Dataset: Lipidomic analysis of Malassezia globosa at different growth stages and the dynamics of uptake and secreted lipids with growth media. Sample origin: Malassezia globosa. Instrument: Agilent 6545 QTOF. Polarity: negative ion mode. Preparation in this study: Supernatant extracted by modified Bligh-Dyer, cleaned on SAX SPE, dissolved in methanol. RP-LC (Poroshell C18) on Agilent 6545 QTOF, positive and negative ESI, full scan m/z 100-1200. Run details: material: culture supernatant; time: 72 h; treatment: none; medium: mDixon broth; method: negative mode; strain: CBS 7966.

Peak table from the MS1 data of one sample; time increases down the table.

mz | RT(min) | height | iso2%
1145.619 | 0.68 | 1.7e3 | -
662.871 | 0.68 | 1.4e3 | 53
157.872 | 0.68 | 1.3e3 | -
1293.692 | 0.68 | 1.2e3 | -
127.898 | 0.68 | 1.0e3 | -
800.907 | 0.68 | 1.0e3 | 45
670.896 | 0.68 | 1.0e3 | -
939.502 | 0.68 | 9.9e2 | -
774.906 | 0.68 | 9.6e2 | -
1234.674 | 0.68 | 9.4e2 | -
1277.698 | 0.68 | 9.3e2 | -
1381.744 | 0.68 | 9.0e2 | -
1001.540 | 0.69 | 2.4e3 | 30
807.424 | 0.69 | 1.7e3 | -
728.863 | 0.69 | 1.4e3 | 43
588.980 | 0.69 | 1.3e3 | -
834.872 | 0.69 | 1.3e3 | -
1249.667 | 0.69 | 1.1e3 | -
860.872 | 0.69 | 1.1e3 | -
939.885 | 0.69 | 1.0e3 | 62
788.923 | 0.69 | 1.0e3 | -
631.321 | 0.69 | 1.0e3 | -
1205.639 | 0.69 | 1.0e3 | -
620.913 | 0.69 | 9.7e2 | -
387.113 | 0.69 | 9.1e2 | -
892.933 | 0.69 | 9.1e2 | -
719.372 | 0.69 | 2.1e3 | -
957.512 | 0.69 | 2.0e3 | 19
675.346 | 0.69 | 1.7e3 | -
754.863 | 0.69 | 1.6e3 | 56
768.879 | 0.69 | 1.6e3 | -
157.013 | 0.69 | 1.5e3 | -
957.969 | 0.69 | 1.4e3 | -
274.972 | 0.69 | 1.2e3 | -
293.178 | 0.69 | 1.0e3 | -
288.987 | 0.70 | 2.1e3 | -
199.022 | 0.70 | 1.7e3 | -
851.452 | 0.70 | 1.2e3 | -
680.881 | 0.70 | 1.1e3 | -
669.897 | 0.70 | 1.1e3 | -
334.939 | 0.70 | 1.1e3 | -
215.005 | 0.70 | 2.0e3 | -
109.041 | 0.70 | 1.6e3 | -
119.025 | 0.70 | 1.1e3 | -
121.041 | 0.70 | 1.0e3 | -
339.201 | 0.71 | 1.8e3 | -
155.874 | 0.71 | 1.8e3 | -
448.307 | 0.71 | 9.6e2 | -
326.188 | 0.71 | 8.9e2 | -
131.036 | 0.71 | 1.1e3 | -
140.026 | 0.72 | 1.1e3 | -
119.050 | 0.72 | 1.8e3 | -
115.921 | 0.72 | 9.3e2 | -
114.025 | 0.72 | 8.9e2 | -
157.068 | 0.73 | 1.6e3 | -
216.012 | 0.73 | 1.5e3 | -
159.029 | 0.73 | 1.0e3 | -
131.014 | 0.74 | 2.1e3 | -
115.021 | 0.74 | 1.7e3 | -
132.013 | 0.74 | 2.3e3 | -
203.017 | 0.74 | 1.3e3 | -
193.050 | 0.74 | 1.1e3 | -
969.008 | 0.74 | 1.0e3 | -
107.013 | 0.75 | 1.2e3 | -
135.005 | 0.75 | 1.2e3 | -
127.898 | 0.75 | 9.5e2 | -
221.800 | 0.75 | 1.3e3 | -
114.936 | 0.75 | 1.0e3 | -
182.979 | 0.76 | 1.7e3 | -
129.056 | 0.76 | 1.1e3 | -
173.083 | 0.77 | 1.3e3 | -
147.045 | 0.77 | 1.8e3 | -
172.830 | 0.77 | 1.2e3 | -
719.371 | 0.77 | 1.2e3 | -
1486.832 | 0.77 | 1.0e3 | -
728.864 | 0.77 | 9.7e2 | -
763.399 | 0.78 | 1.3e3 | -
169.834 | 0.79 | 1.4e3 | -
168.835 | 0.79 | 1.3e3 | -
768.880 | 0.79 | 1.3e3 | -
315.037 | 0.79 | 1.0e3 | -
860.870 | 0.79 | 9.9e2 | -
648.946 | 0.79 | 2.3e3 | -
622.946 | 0.79 | 2.1e3 | 33
1397.776 | 0.79 | 1.7e3 | 37
1441.802 | 0.79 | 1.4e3 | -
230.022 | 0.79 | 9.5e2 | -
694.898 | 0.80 | 1.3e3 | 39
742.881 | 0.80 | 1.3e3 | -
170.833 | 0.80 | 1.3e3 | -
145.087 | 0.80 | 1.2e3 | -
807.426 | 0.80 | 1.2e3 | -
478.281 | 0.80 | 1.1e3 | -
153.016 | 0.80 | 1.1e3 | -
289.042 | 0.80 | 9.3e2 | -
197.995 | 0.80 | 9.0e2 | -
1353.750 | 0.80 | 1.9e3 | -
125.097 | 0.80 | 1.9e3 | -
1089.591 | 0.80 | 1.6e3 | -
636.962 | 0.80 | 1.5e3 | -
637.962 | 0.80 | 1.1e3 | -
167.836 | 0.80 | 1.0e3 | -
130.017 | 0.80 | 1.0e3 | -
848.886 | 0.80 | 9.2e2 | -
165.906 | 0.81 | 9.3e2 | -
770.880 | 0.81 | 9.9e2 | -
892.934 | 0.81 | 9.8e2 | -
392.010 | 0.81 | 9.4e2 | -
249.052 | 0.82 | 1.6e3 | -
662.961 | 0.82 | 1.5e3 | 42
490.283 | 0.82 | 1.3e3 | -
419.024 | 0.82 | 1.0e3 | -
199.097 | 0.82 | 1.0e3 | -
437.254 | 0.82 | 9.4e2 | -
436.012 | 0.83 | 2.2e3 | -
378.992 | 0.83 | 1.8e3 | -
391.010 | 0.83 | 1.6e3 | -
107.025 | 0.83 | 1.6e3 | -
434.020 | 0.83 | 1.2e3 | -
772.317 | 0.83 | 1.1e3 | -
219.042 | 0.83 | 1.0e3 | -
112.998 | 0.83 | 1.0e3 | -
138.860 | 0.83 | 9.5e2 | -
927.596 | 0.84 | 1.8e3 | -
957.608 | 0.84 | 1.8e3 | -
393.007 | 0.84 | 1.5e3 | -
322.029 | 0.84 | 1.4e3 | -
696.930 | 0.84 | 1.2e3 | -
213.114 | 0.84 | 2.2e3 | -
488.106 | 0.84 | 2.0e3 | -
183.103 | 0.84 | 1.9e3 | -
237.052 | 0.84 | 1.8e3 | -
796.301 | 0.84 | 1.7e3 | -
346.006 | 0.84 | 1.4e3 | -
148.041 | 0.84 | 1.1e3 | -
409.001 | 0.84 | 1.1e3 | -
770.318 | 0.84 | 1.0e3 | -
421.002 | 0.84 | 9.3e2 | -
390.012 | 0.84 | 9.0e2 | -
578.301 | 0.85 | 1.8e3 | -
483.114 | 0.85 | 1.8e3 | -
407.004 | 0.85 | 1.3e3 | -
532.291 | 0.85 | 1.2e3 | -
955.608 | 0.85 | 1.2e3 | -
768.305 | 0.85 | 1.2e3 | -
273.113 | 0.85 | 1.1e3 | -
562.271 | 0.85 | 1.0e3 | -
493.098 | 0.85 | 1.0e3 | -
169.124 | 0.85 | 1.0e3 | -
139.113 | 0.85 | 9.6e2 | -
184.103 | 0.85 | 9.0e2 | -
1432.870 | 0.85 | 1.4e3 | 52
327.199 | 0.85 | 1.3e3 | -
804.511 | 0.85 | 1.3e3 | -
722.928 | 0.85 | 1.2e3 | 44
795.305 | 0.85 | 1.1e3 | -
577.315 | 0.85 | 1.1e3 | -
776.480 | 0.86 | 1.5e3 | -
1416.903 | 0.86 | 1.4e3 | -
580.310 | 0.86 | 1.3e3 | -
579.315 | 0.86 | 1.1e3 | -
698.928 | 0.86 | 9.5e2 | -
1438.886 | 0.86 | 9.4e2 | 51
697.930 | 0.86 | 9.1e2 | -
790.497 | 0.86 | 1.7e3 | -
203.130 | 0.86 | 1.2e3 | -
846.984 | 0.86 | 1.1e3 | -
273.172 | 0.86 | 1.0e3 | -
604.319 | 0.86 | 1.0e3 | -
847.985 | 0.86 | 9.9e2 | -
511.304 | 0.87 | 2.0e3 | -
897.618 | 0.87 | 1.7e3 | -
197.119 | 0.87 | 1.3e3 | -
756.897 | 0.87 | 1.1e3 | -
290.994 | 0.87 | 1.0e3 | -
460.272 | 0.88 | 1.2e3 | -
782.895 | 0.88 | 1.2e3 | -
490.300 | 0.89 | 2.3e3 | -
560.287 | 0.89 | 2.0e3 | -
242.177 | 0.89 | 1.7e3 | -
271.156 | 0.89 | 1.3e3 | -
560.307 | 0.89 | 1.1e3 | -
943.625 | 0.89 | 9.6e2 | -
944.631 | 0.89 | 9.6e2 | -
327.219 | 0.90 | 2.2e3 | -
130.017 | 0.90 | 1.6e3 | -
204.018 | 0.90 | 1.4e3 | -
915.573 | 0.90 | 1.4e3 | -
115.921 | 0.90 | 1.3e3 | -
926.619 | 0.90 | 1.2e3 | -
917.589 | 0.90 | 1.1e3 | -
562.299 | 0.90 | 9.1e2 | -
772.489 | 0.90 | 9.1e2 | -
898.588 | 0.90 | 1.5e3 | -
353.201 | 0.90 | 1.5e3 | -
297.154 | 0.90 | 1.4e3 | -
868.559 | 0.90 | 1.4e3 | -
925.617 | 0.90 | 1.3e3 | -
482.270 | 0.90 | 1.0e3 | -
343.214 | 0.90 | 9.9e2 | -
422.936 | 0.90 | 9.9e2 | -
544.191 | 0.90 | 9.4e2 | -
758.466 | 0.90 | 9.4e2 | -
479.283 | 0.91 | 2.1e3 | -
872.592 | 0.91 | 1.9e3 | -
884.589 | 0.91 | 1.6e3 | -
876.562 | 0.91 | 1.6e3 | -
534.307 | 0.91 | 1.5e3 | -
520.293 | 0.91 | 1.4e3 | -
481.281 | 0.91 | 1.3e3 | -
522.288 | 0.91 | 1.3e3 | -
886.601 | 0.91 | 1.2e3 | -
880.576 | 0.91 | 1.2e3 | -
373.260 | 0.91 | 1.1e3 | -
852.562 | 0.91 | 1.1e3 | -
705.442 | 0.91 | 1.0e3 | -
467.265 | 0.91 | 1.0e3 | -
870.576 | 0.91 | 9.2e2 | -
437.277 | 0.91 | 9.2e2 | -
909.586 | 0.91 | 9.1e2 | -
747.490 | 0.91 | 2.2e3 | -
813.553 | 0.91 | 2.0e3 | -
337.206 | 0.91 | 1.7e3 | -
567.281 | 0.91 | 1.5e3 | -
421.228 | 0.91 | 1.5e3 | -
521.293 | 0.91 | 1.4e3 | -
853.526 | 0.91 | 1.4e3 | -
325.203 | 0.91 | 1.4e3 | -
594.299 | 0.91 | 1.3e3 | -
311.186 | 0.91 | 1.3e3 | -
840.567 | 0.91 | 1.3e3 | -
435.276 | 0.91 | 1.2e3 | -
581.406 | 0.91 | 1.2e3 | -
547.296 | 0.91 | 1.1e3 | 72
381.232 | 0.91 | 1.1e3 | -
183.139 | 0.91 | 1.1e3 | -
914.605 | 0.91 | 1.0e3 | -
231.160 | 0.91 | 1.0e3 | -
179.014 | 0.91 | 9.9e2 | -
445.278 | 0.92 | 2.1e3 | -
309.175 | 0.92 | 2.1e3 | -
211.115 | 0.92 | 2.0e3 | -
454.332 | 0.92 | 1.8e3 | -
593.408 | 0.92 | 1.7e3 | -
900.585 | 0.92 | 1.5e3 | -
475.269 | 0.92 | 1.5e3 | -
408.922 | 0.92 | 1.4e3 | -
595.293 | 0.92 | 1.3e3 | -
514.283 | 0.92 | 1.3e3 | -
301.203 | 0.92 | 1.1e3 | -
299.188 | 0.92 | 9.4e2 | -
205.014 | 0.92 | 1.9e3 | -
737.522 | 0.92 | 1.9e3 | -
496.298 | 0.92 | 1.6e3 | -
167.108 | 0.92 | 1.2e3 | -
397.227 | 0.92 | 1.1e3 | -
818.491 | 0.92 | 1.0e3 | -
745.509 | 0.92 | 1.0e3 | -
132.013 | 0.93 | 1.9e3 | -
480.324 | 0.93 | 1.6e3 | -
939.598 | 0.93 | 1.4e3 | -
838.584 | 0.93 | 1.4e3 | -
127.113 | 0.93 | 1.3e3 | -
971.620 | 0.93 | 1.3e3 | -
199.115 | 0.93 | 1.2e3 | -
470.978 | 0.93 | 9.2e2 | -
392.230 | 0.94 | 1.9e3 | -
985.602 | 0.94 | 1.8e3 | -
555.295 | 0.94 | 1.8e3 | -
109.041 | 0.94 | 1.6e3 | -
211.134 | 0.94 | 1.3e3 | -
338.199 | 0.94 | 1.6e3 | -
170.833 | 0.94 | 1.4e3 | -
139.113 | 0.94 | 1.0e3 | -
443.228 | 0.94 | 1.0e3 | -
172.830 | 0.95 | 1.3e3 | -
116.026 | 0.95 | 1.2e3 | -
469.979 | 0.95 | 1.1e3 | -
426.266 | 0.95 | 1.4e3 | -
359.282 | 0.95 | 1.2e3 | -
569.307 | 0.95 | 9.0e2 | -
229.145 | 0.96 | 1.8e3 | -
403.251 | 0.96 | 1.5e3 | -
434.292 | 0.96 | 1.5e3 | -
263.877 | 0.96 | 1.2e3 | -
345.229 | 0.96 | 9.3e2 | -
241.145 | 0.96 | 1.7e3 | -
942.618 | 0.96 | 1.2e3 | -
535.324 | 0.97 | 1.9e3 | -
463.307 | 0.97 | 1.3e3 | -
913.619 | 0.97 | 1.2e3 | -
508.317 | 0.97 | 1.0e3 | -
520.311 | 0.97 | 1.5e3 | -
940.629 | 0.97 | 1.5e3 | -
560.333 | 0.97 | 1.1e3 | -
495.315 | 0.98 | 1.5e3 | -
1391.902 | 0.98 | 1.3e3 | -
452.318 | 0.98 | 1.2e3 | -
590.319 | 0.98 | 1.2e3 | -
605.330 | 0.98 | 9.0e2 | -
1354.923 | 0.99 | 1.6e3 | -
165.979 | 0.99 | 1.4e3 | -
479.265 | 0.99 | 1.0e3 | -
912.609 | 0.99 | 9.3e2 | -
935.579 | 0.99 | 1.9e3 | -
486.283 | 0.99 | 1.0e3 | -
1390.900 | 1.00 | 1.6e3 | -
637.135 | 1.00 | 1.1e3 | -
758.488 | 1.00 | 1.0e3 | -
880.580 | 1.01 | 1.7e3 | -
876.561 | 1.01 | 1.6e3 | -
444.276 | 1.01 | 9.7e2 | -
506.349 | 1.01 | 9.4e2 | -
880.574 | 1.01 | 2.2e3 | -
953.611 | 1.01 | 2.2e3 | -
133.009 | 1.02 | 2.0e3 | -
255.161 | 1.02 | 1.7e3 | -
565.269 | 1.02 | 9.3e2 | -
213.131 | 1.02 | 1.3e3 | -
303.141 | 1.02 | 1.2e3 | -
383.262 | 1.03 | 1.4e3 | -
301.146 | 1.03 | 9.4e2 | -
724.486 | 1.03 | 9.3e2 | -
169.124 | 1.03 | 8.9e2 | -
533.311 | 1.03 | 1.9e3 | -
259.192 | 1.03 | 1.7e3 | -
538.319 | 1.03 | 1.6e3 | -
572.331 | 1.03 | 9.7e2 | -
643.441 | 1.04 | 1.9e3 | -
393.266 | 1.04 | 1.7e3 | -
590.314 | 1.04 | 1.2e3 | -
949.618 | 1.04 | 1.1e3 | 51
1369.309 | 1.04 | 9.1e2 | -
518.313 | 1.04 | 9.0e2 | -
742.495 | 1.05 | 2.2e3 | 32
746.469 | 1.05 | 2.2e3 | -
445.063 | 1.05 | 1.6e3 | -
890.569 | 1.05 | 1.4e3 | -
965.612 | 1.05 | 1.4e3 | 43
515.326 | 1.05 | 1.3e3 | -
537.241 | 1.05 | 1.1e3 | -
802.518 | 1.05 | 1.1e3 | -
890.758 | 1.05 | 1.0e3 | -
445.103 | 1.05 | 1.5e3 | -
870.542 | 1.05 | 1.3e3 | -
550.204 | 1.05 | 1.3e3 | -
786.521 | 1.05 | 1.1e3 | -
890.870 | 1.05 | 1.0e3 | -
496.307 | 1.05 | 1.0e3 | -
890.522 | 1.05 | 9.3e2 | -
890.660 | 1.06 | 1.1e3 | -
608.321 | 1.06 | 1.1e3 | -
830.548 | 1.06 | 9.5e2 | -
758.491 | 1.06 | 1.4e3 | -
1370.922 | 1.06 | 1.3e3 | -
975.615 | 1.06 | 1.3e3 | -
1355.927 | 1.06 | 1.3e3 | -
535.306 | 1.07 | 2.3e3 | -
1368.918 | 1.07 | 2.2e3 | -
475.306 | 1.07 | 1.5e3 | -
153.015 | 1.07 | 1.3e3 | -
908.615 | 1.07 | 9.8e2 | -
461.307 | 1.07 | 9.8e2 | -
1384.887 | 1.07 | 2.2e3 | 56
428.282 | 1.08 | 1.2e3 | -
1391.902 | 1.08 | 1.3e3 | -
535.327 | 1.09 | 1.5e3 | -
516.296 | 1.09 | 1.5e3 | -
311.223 | 1.10 | 1.2e3 | -
477.321 | 1.10 | 1.2e3 | -
223.798 | 1.10 | 1.3e3 | -
527.324 | 1.10 | 1.1e3 | -
363.254 | 1.11 | 1.2e3 | -
466.321 | 1.11 | 1.9e3 | -
520.366 | 1.11 | 1.1e3 | -
330.238 | 1.11 | 1.1e3 | -
116.025 | 1.12 | 1.5e3 | -
357.265 | 1.12 | 1.0e3 | -
533.285 | 1.12 | 1.0e3 | -
573.173 | 1.12 | 9.0e2 | -
155.875 | 1.13 | 9.3e2 | -
911.638 | 1.14 | 1.4e3 | -
393.266 | 1.15 | 1.5e3 | -
389.271 | 1.15 | 9.9e2 | -
121.041 | 1.15 | 9.1e2 | -
525.319 | 1.15 | 1.3e3 | -
447.296 | 1.15 | 1.1e3 | -
506.331 | 1.16 | 1.2e3 | -
576.319 | 1.16 | 1.0e3 | -
452.275 | 1.16 | 1.2e3 | -
450.287 | 1.16 | 1.1e3 | -
170.833 | 1.17 | 2.0e3 | -
178.018 | 1.17 | 9.6e2 | -
359.282 | 1.17 | 2.0e3 | -
579.317 | 1.17 | 9.5e2 | -
119.025 | 1.17 | 9.3e2 | -
525.289 | 1.17 | 9.0e2 | -
385.240 | 1.18 | 1.9e3 | -
498.272 | 1.18 | 1.8e3 | -
285.207 | 1.18 | 1.2e3 | -
